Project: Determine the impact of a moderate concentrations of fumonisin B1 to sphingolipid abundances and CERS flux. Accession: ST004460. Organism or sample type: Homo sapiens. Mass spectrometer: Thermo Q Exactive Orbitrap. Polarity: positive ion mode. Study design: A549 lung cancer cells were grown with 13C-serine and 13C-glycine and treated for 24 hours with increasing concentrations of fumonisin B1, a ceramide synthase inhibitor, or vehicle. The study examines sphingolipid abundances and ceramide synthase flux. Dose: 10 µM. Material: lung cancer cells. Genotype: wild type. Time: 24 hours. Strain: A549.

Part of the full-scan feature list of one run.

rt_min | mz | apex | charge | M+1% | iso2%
1.29 | 617.173 | 2.8e6 | 1 | 17 | 8
1.29 | 615.166 | 2.5e6 | 1 | 27 | -
1.29 | 288.075 | 1.7e6 | 1 | 9 | 4
1.30 | 309.129 | 1.8e6 | 1 | 11 | 2
1.33 | 258.110 | 1.2e7 | 1 | 9 | 1
1.39 | 372.738 | 1.7e6 | - | - | -
1.40 | 256.821 | 3.2e6 | - | - | -
1.40 | 254.824 | 2.4e6 | - | - | -
1.40 | 314.779 | 1.6e6 | - | - | -
1.54 | 244.954 | 1.2e7 | - | - | -
1.57 | 384.916 | 1.9e6 | - | - | -
1.58 | 246.951 | 4.1e6 | - | - | -
1.62 | 326.957 | 2.1e6 | 1 | 7 | -
1.62 | 466.919 | 1.7e6 | 1 | 10 | -
1.65 | 408.960 | 3.5e6 | - | - | -
1.66 | 260.928 | 4.2e6 | - | - | -
1.67 | 280.092 | 3.3e6 | - | - | -
1.67 | 490.964 | 2.9e6 | - | - | -
1.70 | 262.925 | 1.6e6 | - | - | -
1.72 | 572.967 | 1.7e6 | 1 | 15 | 29
1.74 | 268.999 | 3.3e7 | - | - | -
1.74 | 433.005 | 1.0e7 | 1 | 11 | 2
1.74 | 515.008 | 7.2e6 | 1 | 12 | -
1.74 | 597.011 | 3.6e6 | - | - | -
1.75 | 448.979 | 2.4e6 | 1 | 10 | 6
1.77 | 351.002 | 9.2e6 | 1 | 8 | -
1.77 | 254.983 | 2.0e6 | - | - | -
1.80 | 284.973 | 6.6e6 | 1 | 7 | 7
1.80 | 270.002 | 2.2e6 | - | - | -
1.81 | 366.976 | 2.7e6 | 1 | 9 | 7
4.59 | 362.218 | 3.5e6 | 1 | 19 | 2
4.89 | 393.286 | 2.6e6 | 1 | 23 | 2
4.95 | 378.212 | 9.8e6 | 1 | 18 | 2
4.98 | 352.269 | 1.6e6 | - | - | -
4.99 | 405.283 | 2.9e6 | 2 | 39 | -
4.99 | 427.296 | 2.4e6 | 2 | 44 | -
4.99 | 449.309 | 1.8e6 | 2 | 46 | -
5.00 | 383.270 | 2.7e6 | 2 | 39 | -
5.01 | 484.348 | 5.8e6 | 1 | 24 | 4
5.01 | 572.401 | 5.5e6 | 1 | 30 | 5
5.01 | 440.322 | 4.9e6 | 1 | 23 | 3
5.01 | 396.296 | 3.5e6 | 1 | 20 | 2
5.01 | 704.480 | 2.5e6 | 1 | 34 | 7
5.02 | 528.375 | 5.9e6 | 1 | 27 | 4
5.02 | 616.427 | 4.8e6 | 1 | 29 | 6
5.02 | 660.453 | 3.7e6 | 1 | 35 | 6
5.14 | 223.064 | 2.0e6 | 1 | 6 | 11
5.26 | 498.364 | 3.1e6 | 1 | 24 | 4
5.26 | 454.338 | 2.8e6 | 1 | 22 | 2
5.26 | 542.391 | 2.8e6 | 1 | 30 | 4
5.26 | 586.417 | 2.3e6 | 1 | 30 | 5
5.26 | 410.312 | 2.2e6 | 1 | 22 | 3
5.26 | 630.443 | 1.8e6 | 1 | 29 | 5
5.29 | 442.338 | 1.8e6 | 1 | 19 | -
5.45 | 315.196 | 1.9e6 | 1 | 21 | 2
5.53 | 602.448 | 1.9e6 | 1 | 30 | -
5.53 | 646.474 | 1.8e6 | 1 | 29 | 6
5.61 | 514.396 | 2.5e6 | 1 | 27 | 4
5.61 | 558.422 | 2.3e6 | 1 | 29 | 5
5.68 | 470.369 | 2.2e6 | - | - | -
5.71 | 343.296 | 3.3e6 | 1 | 20 | 2
5.72 | 426.343 | 2.6e6 | 1 | 23 | 2
5.76 | 382.317 | 2.4e6 | 1 | 20 | 2
5.80 | 660.490 | 1.7e6 | 1 | 30 | 6
5.81 | 616.464 | 1.9e6 | 1 | 31 | 6
5.83 | 223.064 | 3.0e6 | 1 | 6 | 12
5.83 | 297.083 | 2.3e6 | 1 | 6 | 14
5.86 | 572.438 | 2.4e6 | 1 | 29 | 5
5.86 | 316.194 | 2.2e6 | 1 | 18 | -
5.90 | 528.411 | 2.6e6 | 1 | 28 | 4
5.91 | 301.285 | 1.6e6 | 1 | 17 | -
5.92 | 274.274 | 2.5e6 | 1 | 16 | -
5.94 | 484.385 | 3.1e6 | 1 | 24 | 3
6.00 | 440.358 | 2.9e6 | 1 | 23 | 3
6.04 | 396.332 | 2.7e6 | 1 | 22 | 2
6.09 | 352.306 | 1.8e6 | 1 | 19 | 2
6.17 | 330.210 | 6.9e6 | 1 | 19 | 4
6.28 | 399.251 | 9.6e6 | 1 | 20 | 2
6.28 | 267.172 | 6.4e6 | 1 | 13 | -
6.29 | 489.299 | 1.6e6 | 1 | 26 | 4
6.34 | 279.159 | 2.3e6 | 1 | 16 | -
6.44 | 371.327 | 2.9e6 | 1 | 23 | 2
6.47 | 389.112 | 2.9e6 | 1 | 27 | 16
6.50 | 344.226 | 7.6e6 | 1 | 20 | 5
6.76 | 403.233 | 2.4e6 | 1 | 24 | 3
6.84 | 358.241 | 3.0e6 | 1 | 21 | 5
6.89 | 666.435 | 2.3e6 | 1 | 37 | 7
6.92 | 487.356 | 4.4e6 | 1 | 25 | 4
6.98 | 502.293 | 5.1e6 | 1 | 29 | 26
6.98 | 517.330 | 2.5e6 | 1 | 25 | 4
6.99 | 307.334 | 3.5e6 | 1 | 18 | 1
6.99 | 445.309 | 1.8e6 | 1 | 22 | 3
7.09 | 504.335 | 2.0e6 | 1 | 24 | 4
7.13 | 502.293 | 5.1e6 | 1 | 31 | 27
7.14 | 496.340 | 1.8e6 | 1 | 27 | 4
7.15 | 309.349 | 2.0e6 | 1 | 20 | 2
7.18 | 304.312 | 6.6e6 | 1 | 17 | 1
7.32 | 315.175 | 5.1e7 | 1 | 26 | 3
7.32 | 496.340 | 1.1e7 | 1 | 27 | 4
7.32 | 337.156 | 3.1e6 | 1 | 25 | 3
7.35 | 336.311 | 1.8e6 | 1 | 18 | -
7.36 | 522.356 | 2.1e6 | 1 | 23 | 4
7.46 | 275.258 | 2.8e6 | 1 | 17 | 1
7.54 | 522.356 | 4.3e6 | 1 | 29 | 4
7.64 | 420.332 | 3.7e6 | 1 | 25 | 3
7.70 | 502.317 | 1.8e6 | 1 | 29 | 4
7.74 | 515.388 | 7.1e6 | 1 | 28 | 5
7.74 | 537.370 | 4.3e6 | 1 | 27 | 4
7.83 | 473.341 | 4.0e6 | 1 | 24 | 3
8.17 | 524.372 | 3.5e7 | 1 | 30 | 5
8.17 | 546.354 | 7.7e6 | 1 | 29 | 5
8.61 | 543.419 | 1.2e7 | 1 | 29 | 5
8.62 | 565.401 | 1.1e7 | 1 | 30 | 5
8.62 | 329.243 | 3.0e6 | 1 | 20 | 2
8.63 | 519.439 | 1.7e6 | 1 | 35 | 6
8.65 | 441.219 | 1.6e6 | 1 | 29 | 8
8.66 | 523.354 | 1.8e6 | 1 | 23 | 5
8.67 | 501.372 | 3.6e6 | 1 | 26 | 4
8.68 | 419.237 | 2.0e6 | 1 | 33 | 5
9.19 | 310.310 | 2.0e6 | 1 | 21 | 2
9.38 | 401.341 | 4.4e6 | 1 | 29 | 4
9.52 | 803.543 | 1.2e7 | 1 | 54 | 13
9.52 | 429.240 | 2.1e6 | 1 | 25 | 6
9.53 | 391.284 | 1.1e8 | 1 | 28 | 3
9.53 | 413.266 | 1.9e7 | 1 | 28 | 3
9.53 | 798.588 | 1.1e7 | 1 | 52 | 12
9.59 | 371.316 | 1.6e6 | 1 | 25 | -
9.70 | 312.326 | 1.5e7 | 1 | 22 | 2
9.86 | 523.300 | 2.0e6 | 1 | 43 | 8
9.95 | 1356.801 | 2.6e6 | 1 | 69 | 35
9.95 | 1378.783 | 2.3e6 | 1 | 77 | 39
9.95 | 1373.828 | 2.1e6 | 1 | 83 | 48
9.96 | 774.281 | 1.6e6 | 1 | 40 | -
10.00 | 338.342 | 9.4e7 | 1 | 24 | 3
10.00 | 675.676 | 2.4e7 | 1 | 47 | 10
10.00 | 360.323 | 1.8e7 | 1 | 24 | 2
10.00 | 697.658 | 3.6e6 | 1 | 48 | 15
10.00 | 321.315 | 2.9e6 | 1 | 26 | -
10.01 | 884.544 | 4.3e6 | 1 | 55 | 19
10.01 | 1153.721 | 1.7e6 | 1 | 66 | 37
10.02 | 889.499 | 2.9e6 | 1 | 57 | 17
10.02 | 385.274 | 2.0e6 | 1 | 28 | -
10.13 | 725.513 | 3.2e6 | 1 | 39 | 9
10.13 | 340.357 | 1.7e6 | 1 | 24 | -
10.21 | 540.504 | 5.2e6 | 1 | 34 | 7
10.32 | 623.386 | 2.5e6 | 1 | 37 | 8
10.37 | 549.488 | 1.8e6 | 1 | 35 | 8
10.39 | 775.455 | 1.8e6 | 2 | 76 | -
10.45 | 737.507 | 1.7e6 | 1 | 40 | -
10.46 | 857.515 | 1.7e6 | 1 | 46 | 10
10.47 | 852.560 | 1.9e6 | 1 | 47 | 12
10.47 | 575.504 | 4.1e6 | 1 | 37 | 8
10.53 | 876.560 | 6.8e6 | 1 | 51 | -
10.53 | 881.515 | 4.5e6 | 1 | 50 | -
10.54 | 599.504 | 9.7e6 | 1 | 45 | 8
10.54 | 859.534 | 3.1e6 | 1 | 47 | 15
10.54 | 665.433 | 2.3e6 | 1 | 49 | 12
10.54 | 647.422 | 2.2e6 | 1 | 45 | 13
10.56 | 763.522 | 1.9e6 | 1 | 41 | -
10.61 | 850.547 | 1.7e6 | 1 | 53 | -
10.61 | 845.591 | 2.3e6 | 1 | 48 | 17
10.62 | 757.708 | 5.9e6 | 1 | 50 | 15
10.63 | 907.531 | 6.1e6 | 1 | 51 | 15
10.64 | 625.519 | 1.8e7 | 1 | 42 | 9
10.64 | 902.576 | 1.4e7 | 1 | 51 | 16
10.64 | 885.549 | 6.0e6 | 1 | 51 | 18
10.65 | 675.544 | 2.2e7 | 1 | 42 | 17
10.65 | 753.544 | 5.3e6 | 1 | 46 | 11
10.66 | 340.357 | 3.0e6 | 1 | 24 | -
10.68 | 758.286 | 1.6e6 | 1 | 33 | -
10.69 | 886.580 | 1.7e6 | 1 | 57 | 48
10.70 | 780.539 | 1.0e7 | 1 | 45 | 12
10.70 | 702.507 | 1.6e6 | 1 | 41 | 16
10.71 | 678.507 | 4.0e7 | 1 | 42 | 9
10.71 | 568.535 | 1.0e7 | 1 | 35 | 8
10.71 | 700.489 | 3.3e6 | 1 | 38 | -
10.71 | 762.530 | 1.9e6 | 1 | 40 | 7
10.73 | 855.653 | 1.4e7 | 1 | 51 | 14
10.73 | 877.635 | 6.0e6 | 1 | 47 | 14
10.73 | 757.575 | 3.0e6 | 1 | 43 | 11
10.73 | 752.523 | 2.1e6 | 1 | 46 | 12
10.74 | 837.643 | 2.7e6 | 1 | 55 | 14
10.74 | 366.373 | 2.4e6 | 1 | 28 | -
10.74 | 513.537 | 2.1e6 | 1 | 37 | 8
10.75 | 774.281 | 2.1e6 | 1 | 33 | -
10.80 | 679.449 | 7.4e6 | - | - | -
10.80 | 696.475 | 4.2e6 | 1 | 42 | 10
10.80 | 613.519 | 2.3e6 | 1 | 42 | 10
10.81 | 813.538 | 4.2e6 | 1 | 41 | 12
10.81 | 701.559 | 2.8e7 | 1 | 46 | 12
10.81 | 806.554 | 4.8e6 | 1 | 50 | 12
10.81 | 732.597 | 4.3e6 | 1 | 42 | 9
10.81 | 649.402 | 3.8e6 | 1 | 43 | 13
10.81 | 723.541 | 2.7e6 | 1 | 38 | 15
10.82 | 710.616 | 4.5e7 | 1 | 42 | 10
10.83 | 712.527 | 1.8e6 | 1 | 45 | 15
10.84 | 429.373 | 4.1e6 | 1 | 31 | 5
10.85 | 837.549 | 3.5e6 | 1 | 51 | 18
10.85 | 601.519 | 3.2e6 | 1 | 40 | 9
10.85 | 859.531 | 3.1e6 | 1 | 48 | 8
